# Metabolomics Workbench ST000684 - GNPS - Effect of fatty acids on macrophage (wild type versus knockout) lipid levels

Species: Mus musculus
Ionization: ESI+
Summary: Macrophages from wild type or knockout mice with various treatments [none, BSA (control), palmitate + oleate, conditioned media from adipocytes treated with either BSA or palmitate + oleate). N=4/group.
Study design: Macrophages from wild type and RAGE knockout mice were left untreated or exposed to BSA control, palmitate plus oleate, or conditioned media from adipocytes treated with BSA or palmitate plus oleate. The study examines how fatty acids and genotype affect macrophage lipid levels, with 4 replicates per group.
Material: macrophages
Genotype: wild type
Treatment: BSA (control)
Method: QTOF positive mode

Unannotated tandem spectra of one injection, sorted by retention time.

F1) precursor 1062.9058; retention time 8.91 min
BEGIN PEAKS
413.265; 11
672.626; 100
673.629; 2
1062.905; 59
END PEAKS

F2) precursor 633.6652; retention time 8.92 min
BEGIN PEAKS
252.269; 9
253.271; 7
264.268; 100
265.271; 78
282.280; 14
283.282; 11
368.388; 4
369.390; 4
603.623; 11
615.625; 43
END PEAKS

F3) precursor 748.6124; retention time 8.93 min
BEGIN PEAKS
279.257; 1
364.260; 2
385.274; 2
432.349; 14
563.514; 1
607.520; 2
607.571; 3
633.579; 5
647.576; 1
650.521; 1
650.534; 1
675.349; 1
688.421; 3
688.453; 2
688.574; 1
713.661; 1
713.698; 3
748.605; 100
END PEAKS

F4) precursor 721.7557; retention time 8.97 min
BEGIN PEAKS
59.063; 3
88.112; 27
184.073; 2
339.289; 2
397.273; 31
421.366; 2
422.369; 2
451.217; 2
580.539; 4
606.553; 14
634.647; 13
686.615; 17
704.631; 6
721.752; 100
END PEAKS

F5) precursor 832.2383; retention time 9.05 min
BEGIN PEAKS
184.072; 1
207.031; 1
221.084; 3
266.997; 1
281.049; 6
341.019; 2
355.071; 19
415.037; 2
429.088; 3
503.102; 3
577.136; 1
647.604; 1
691.664; 17
745.468; 2
772.614; 1
815.204; 1
829.584; 1
832.241; 100
END PEAKS

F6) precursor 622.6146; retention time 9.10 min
BEGIN PEAKS
254.283; 4
268.298; 66
282.314; 3
286.310; 11
311.294; 5
338.341; 8
340.357; 3
354.373; 23
587.578; 3
604.635; 100
605.619; 17
END PEAKS

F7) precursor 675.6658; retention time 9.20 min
BEGIN PEAKS
281.283; 2
359.344; 1
360.350; 32
638.586; 3
640.626; 100
641.686; 4
641.921; 1
642.088; 5
642.288; 9
642.481; 4
642.667; 18
642.881; 1
658.638; 7
675.663; 8
END PEAKS

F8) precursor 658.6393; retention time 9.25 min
BEGIN PEAKS
360.351; 16
640.628; 100
658.648; 36
END PEAKS

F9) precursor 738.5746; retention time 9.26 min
BEGIN PEAKS
59.063; 2
80.948; 2
102.128; 5
433.279; 1
579.526; 2
580.544; 2
623.502; 5
637.668; 7
661.667; 2
671.636; 2
680.624; 21
685.558; 1
689.632; 1
703.572; 8
721.490; 2
721.575; 2
721.684; 1
738.572; 100
END PEAKS

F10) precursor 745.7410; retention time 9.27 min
BEGIN PEAKS
88.078; 16
88.112; 100
360.352; 8
604.536; 42
604.553; 16
605.551; 10
630.550; 24
641.623; 11
647.466; 8
647.494; 9
671.601; 10
679.626; 11
680.657; 10
685.661; 7
687.623; 12
713.676; 23
727.716; 8
727.758; 14
END PEAKS

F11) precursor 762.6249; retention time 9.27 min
BEGIN PEAKS
184.073; 4
343.260; 2
577.519; 17
680.620; 100
702.600; 5
745.735; 1
END PEAKS

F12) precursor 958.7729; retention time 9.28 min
BEGIN PEAKS
301.141; 27
663.454; 2
679.615; 1
680.620; 100
958.773; 59
END PEAKS

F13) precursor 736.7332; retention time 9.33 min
BEGIN PEAKS
59.063; 7
88.113; 1
179.001; 10
184.074; 2
431.284; 17
433.263; 2
447.279; 1
449.293; 2
551.506; 8
579.525; 2
660.664; 3
683.566; 9
687.666; 2
701.575; 52
701.681; 2
719.588; 9
719.711; 3
736.728; 100
END PEAKS

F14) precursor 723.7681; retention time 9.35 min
BEGIN PEAKS
88.113; 26
337.275; 12
338.274; 7
425.400; 11
426.402; 13
450.400; 11
603.535; 15
607.395; 13
608.570; 21
625.512; 31
636.661; 9
663.452; 60
688.630; 79
688.703; 8
705.690; 33
706.504; 10
706.690; 21
723.768; 100
END PEAKS

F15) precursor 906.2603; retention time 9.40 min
BEGIN PEAKS
207.035; 1
221.085; 3
281.052; 4
295.107; 1
341.020; 4
355.070; 10
415.032; 1
429.088; 15
503.109; 2
846.400; 1
846.646; 1
889.215; 1
889.248; 1
889.816; 1
903.338; 1
906.262; 100
END PEAKS

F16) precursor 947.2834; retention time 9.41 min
BEGIN PEAKS
59.063; 3
556.572; 1
605.599; 1
653.563; 1
817.607; 4
825.022; 1
860.578; 1
860.729; 2
862.555; 1
865.583; 1
887.379; 2
887.466; 1
887.572; 1
887.593; 1
887.660; 1
887.757; 1
929.447; 1
947.286; 100
END PEAKS

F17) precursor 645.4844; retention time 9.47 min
BEGIN PEAKS
135.110; 1
161.135; 1
177.165; 1
187.147; 1
189.164; 1
197.081; 20
237.113; 2
313.189; 1
435.408; 2
444.386; 1
449.421; 1
459.272; 1
501.464; 1
613.446; 3
613.474; 1
627.477; 3
627.511; 1
645.489; 100
END PEAKS

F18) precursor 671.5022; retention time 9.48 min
BEGIN PEAKS
133.098; 4
161.135; 5
175.149; 5
197.080; 32
215.168; 4
239.243; 3
393.300; 23
433.260; 5
532.494; 30
533.005; 6
551.507; 94
573.483; 100
625.605; 3
639.470; 7
653.481; 8
654.609; 4
669.320; 4
END PEAKS

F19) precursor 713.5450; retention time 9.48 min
BEGIN PEAKS
197.081; 14
211.091; 1
411.341; 2
412.348; 4
439.378; 7
440.381; 13
447.425; 1
467.406; 3
468.406; 3
468.427; 2
495.446; 5
496.448; 6
517.470; 2
524.452; 2
552.513; 3
580.518; 3
615.566; 1
713.549; 100
END PEAKS

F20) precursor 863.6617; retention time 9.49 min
BEGIN PEAKS
69.045; 9
550.494; 2
563.545; 2
564.490; 1
578.499; 2
590.474; 2
590.539; 2
744.612; 1
744.689; 1
762.589; 2
776.543; 4
786.686; 3
803.485; 2
810.829; 1
828.754; 5
845.688; 3
846.747; 10
863.665; 100
END PEAKS

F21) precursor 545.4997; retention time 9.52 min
BEGIN PEAKS
123.116; 5
267.118; 1
472.422; 2
508.960; 4
509.460; 2
510.331; 1
528.386; 1
543.762; 1
545.502; 100
END PEAKS

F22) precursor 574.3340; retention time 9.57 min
BEGIN PEAKS
149.022; 56
205.085; 41
279.159; 100
296.185; 3
574.337; 7
END PEAKS

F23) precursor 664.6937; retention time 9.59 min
BEGIN PEAKS
268.297; 3
296.331; 6
314.340; 1
368.386; 2
439.200; 1
440.206; 1
495.265; 2
496.266; 6
549.487; 36
551.338; 2
552.333; 7
608.392; 7
629.537; 7
629.613; 1
646.685; 14
647.458; 2
647.665; 8
664.693; 100
END PEAKS

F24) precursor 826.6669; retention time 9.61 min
BEGIN PEAKS
197.082; 23
520.515; 3
535.511; 3
551.514; 5
552.499; 7
553.513; 9
625.560; 3
627.524; 6
641.557; 5
685.601; 4
723.680; 3
739.459; 4
766.740; 3
791.628; 7
791.736; 3
808.676; 4
809.646; 22
826.671; 100
END PEAKS

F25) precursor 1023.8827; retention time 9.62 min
BEGIN PEAKS
59.063; 2
184.072; 10
767.651; 1
769.670; 1
1021.021; 1
1023.883; 100
END PEAKS

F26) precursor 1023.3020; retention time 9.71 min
BEGIN PEAKS
59.064; 4
184.070; 5
745.635; 7
903.598; 1
936.872; 4
963.384; 1
963.409; 1
963.457; 1
963.545; 3
963.578; 1
963.615; 1
963.659; 1
963.913; 1
970.858; 1
987.804; 1
1005.956; 1
1019.989; 1
1023.307; 100
END PEAKS

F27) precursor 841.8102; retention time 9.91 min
BEGIN PEAKS
656.566; 10
750.713; 2
764.503; 1
768.728; 1
776.548; 1
824.743; 2
841.811; 100
END PEAKS

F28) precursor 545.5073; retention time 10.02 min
BEGIN PEAKS
123.116; 4
508.957; 3
509.457; 2
543.784; 1
545.502; 100
END PEAKS

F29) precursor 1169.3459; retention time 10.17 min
BEGIN PEAKS
59.062; 2
301.141; 1
890.240; 1
890.275; 1
891.252; 11
1074.503; 1
1086.533; 1
1109.723; 1
1109.788; 1
1152.470; 1
1165.605; 1
1169.347; 100
END PEAKS

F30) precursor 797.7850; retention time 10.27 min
BEGIN PEAKS
496.444; 1
523.472; 12
524.476; 22
551.503; 6
552.507; 13
658.649; 1
724.697; 5
795.232; 1
797.777; 100
END PEAKS

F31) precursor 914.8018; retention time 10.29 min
BEGIN PEAKS
59.063; 4
608.838; 1
608.865; 1
609.861; 15
610.866; 18
611.872; 3
612.882; 1
613.892; 8
613.939; 1
614.895; 11
615.908; 1
829.715; 8
897.819; 1
897.875; 1
911.411; 1
914.800; 100
END PEAKS

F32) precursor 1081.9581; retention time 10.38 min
BEGIN PEAKS
184.072; 7
612.875; 2
612.897; 3
613.880; 3
613.910; 1
797.694; 2
918.282; 2
921.288; 3
921.329; 1
922.282; 1
922.335; 1
923.302; 7
923.351; 1
924.310; 22
981.272; 1
1022.253; 22
1023.247; 2
1081.962; 100
END PEAKS

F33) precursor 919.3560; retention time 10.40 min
BEGIN PEAKS
611.914; 1
612.888; 14
613.890; 67
614.894; 83
615.903; 21
616.522; 2
616.895; 2
916.421; 4
919.353; 100
END PEAKS

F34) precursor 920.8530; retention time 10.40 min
BEGIN PEAKS
611.880; 2
612.886; 3
613.891; 26
614.896; 73
615.898; 100
616.902; 58
617.906; 2
632.854; 3
633.862; 3
918.359; 3
END PEAKS

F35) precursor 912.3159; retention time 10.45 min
BEGIN PEAKS
565.522; 1
591.535; 1
606.848; 2
607.854; 25
608.861; 30
609.868; 27
610.873; 20
611.879; 15
612.882; 9
613.890; 4
614.898; 1
625.516; 1
639.538; 1
895.784; 1
912.314; 100
END PEAKS

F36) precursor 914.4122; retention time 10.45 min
BEGIN PEAKS
608.858; 11
609.866; 88
610.872; 100
611.878; 84
612.884; 53
613.891; 24
614.894; 3
911.400; 2
END PEAKS

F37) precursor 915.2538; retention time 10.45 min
BEGIN PEAKS
609.866; 14
610.872; 95
611.878; 100
612.884; 73
613.890; 31
614.891; 5
912.404; 2
END PEAKS

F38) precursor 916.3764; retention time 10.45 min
BEGIN PEAKS
609.868; 1
610.872; 17
611.877; 100
612.884; 97
613.890; 55
614.893; 8
913.411; 3
END PEAKS

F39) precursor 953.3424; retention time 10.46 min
BEGIN PEAKS
59.064; 4
611.872; 3
612.883; 3
613.893; 2
621.295; 2
622.317; 2
654.543; 2
662.611; 2
845.519; 2
846.516; 3
846.552; 4
868.745; 3
868.780; 1
876.580; 3
916.278; 1
936.794; 1
936.828; 1
953.340; 100
END PEAKS

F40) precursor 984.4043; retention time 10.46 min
BEGIN PEAKS
86.079; 2
88.112; 12
102.127; 1
612.864; 1
728.527; 2
841.728; 7
918.291; 2
924.294; 6
924.337; 3
924.496; 1
924.788; 2
924.923; 2
925.308; 6
925.338; 1
926.278; 4
926.321; 2
967.805; 3
984.398; 100
END PEAKS

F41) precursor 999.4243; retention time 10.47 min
BEGIN PEAKS
100.111; 4
102.131; 9
613.885; 14
721.461; 7
799.789; 4
874.582; 4
898.715; 6
914.695; 3
914.738; 6
917.261; 20
917.747; 4
917.805; 7
918.307; 4
938.232; 3
939.595; 3
939.755; 3
981.955; 13
999.427; 100
END PEAKS

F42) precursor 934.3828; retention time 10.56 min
BEGIN PEAKS
102.129; 4
577.508; 1
612.884; 2
613.892; 22
614.891; 3
628.913; 4
629.918; 49
630.923; 5
675.550; 1
677.551; 1
780.752; 3
870.814; 1
883.817; 6
899.750; 2
899.813; 1
917.771; 2
917.803; 3
934.384; 100
END PEAKS

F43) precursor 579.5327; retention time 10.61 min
BEGIN PEAKS
301.141; 100
302.146; 1
579.532; 12
END PEAKS

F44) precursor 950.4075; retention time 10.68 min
BEGIN PEAKS
612.886; 2
613.890; 22
614.896; 2
644.945; 3
645.948; 45
646.951; 4
950.411; 100
END PEAKS

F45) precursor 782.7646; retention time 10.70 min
BEGIN PEAKS
184.070; 12
393.296; 2
413.258; 3
481.459; 4
509.492; 88
523.475; 23
537.525; 90
597.467; 2
599.500; 7
641.596; 2
701.691; 2
722.559; 1
723.500; 3
733.711; 3
747.632; 6
747.759; 3
765.737; 24
782.766; 100
END PEAKS

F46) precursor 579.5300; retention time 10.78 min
BEGIN PEAKS
301.142; 100
579.535; 29
END PEAKS

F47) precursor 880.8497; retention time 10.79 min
BEGIN PEAKS
551.503; 6
552.506; 5
553.509; 5
577.517; 25
578.523; 78
579.528; 100
580.538; 70
581.541; 73
605.548; 19
606.554; 65
607.557; 84
608.572; 5
609.573; 5
863.801; 5
END PEAKS

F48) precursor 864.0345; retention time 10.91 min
BEGIN PEAKS
535.476; 4
538.528; 5
562.523; 3
563.538; 35
564.542; 74
566.560; 2
577.523; 7
578.521; 19
589.555; 38
590.557; 100
591.569; 7
592.569; 7
592.595; 2
603.550; 2
604.521; 3
679.531; 3
828.863; 2
846.801; 24
END PEAKS

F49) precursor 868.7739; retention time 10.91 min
BEGIN PEAKS
253.252; 2
254.255; 1
579.534; 43
580.536; 98
581.539; 100
866.048; 2
END PEAKS

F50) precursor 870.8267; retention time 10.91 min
BEGIN PEAKS
579.532; 10
580.534; 30
581.540; 73
582.542; 100
583.546; 58
601.519; 13
868.068; 2
869.022; 2
END PEAKS

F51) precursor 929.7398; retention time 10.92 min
BEGIN PEAKS
80.947; 1
601.514; 2
628.534; 1
818.523; 1
869.770; 1
871.775; 49
872.773; 1
894.639; 1
926.750; 1
929.732; 100
END PEAKS

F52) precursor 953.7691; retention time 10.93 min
BEGIN PEAKS
551.502; 1
601.521; 2
679.621; 2
680.602; 1
680.630; 1
680.652; 1
846.545; 5
868.775; 1
871.771; 100
885.785; 1
936.837; 1
953.765; 73
END PEAKS

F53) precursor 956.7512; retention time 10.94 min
BEGIN PEAKS
297.256; 3
315.267; 9
341.303; 5
343.303; 3
579.532; 9
605.550; 2
607.565; 44
627.534; 7
655.562; 84
657.578; 4
683.597; 18
855.831; 2
871.771; 100
874.801; 3
912.767; 4
921.845; 2
939.837; 39
956.738; 70
END PEAKS

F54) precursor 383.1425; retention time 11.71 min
BEGIN PEAKS
102.127; 1
301.141; 100
383.144; 10
END PEAKS

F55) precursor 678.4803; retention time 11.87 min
BEGIN PEAKS
133.083; 1
177.112; 1
247.210; 1
291.230; 3
335.260; 1
393.241; 1
535.305; 1
563.521; 16
580.537; 18
600.842; 1
618.190; 1
618.280; 1
618.933; 1
660.839; 1
661.451; 13
661.538; 1
661.680; 2
678.481; 100
END PEAKS

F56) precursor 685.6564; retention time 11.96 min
BEGIN PEAKS
123.117; 2
149.022; 1
279.158; 1
391.283; 4
439.372; 1
440.373; 1
467.410; 1
468.416; 2
565.537; 1
587.491; 1
649.116; 2
649.621; 1
683.476; 1
685.660; 100
END PEAKS

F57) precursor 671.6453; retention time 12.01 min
BEGIN PEAKS
120.966; 1
123.116; 2
301.141; 1
393.298; 11
551.503; 34
573.485; 41
635.102; 3
635.602; 2
671.646; 100
END PEAKS

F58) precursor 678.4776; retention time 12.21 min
BEGIN PEAKS
133.086; 1
184.075; 1
247.204; 1
291.231; 2
335.256; 1
393.236; 1
535.318; 1
563.521; 18
580.540; 17
617.418; 1
618.183; 1
620.541; 1
643.529; 1
643.616; 1
661.453; 13
661.509; 2
661.549; 1
678.480; 100
END PEAKS

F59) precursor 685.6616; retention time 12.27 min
BEGIN PEAKS
123.116; 2
149.022; 1
279.156; 1
355.078; 1
391.282; 2
440.386; 1
468.411; 2
565.547; 1
581.552; 1
581.933; 1
587.503; 1
649.115; 3
649.618; 1
683.461; 1
685.660; 100
END PEAKS

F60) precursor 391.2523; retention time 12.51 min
BEGIN PEAKS
57.072; 3
71.087; 5
113.132; 4
121.028; 3
149.023; 100
167.033; 21
261.148; 4
279.159; 13
END PEAKS
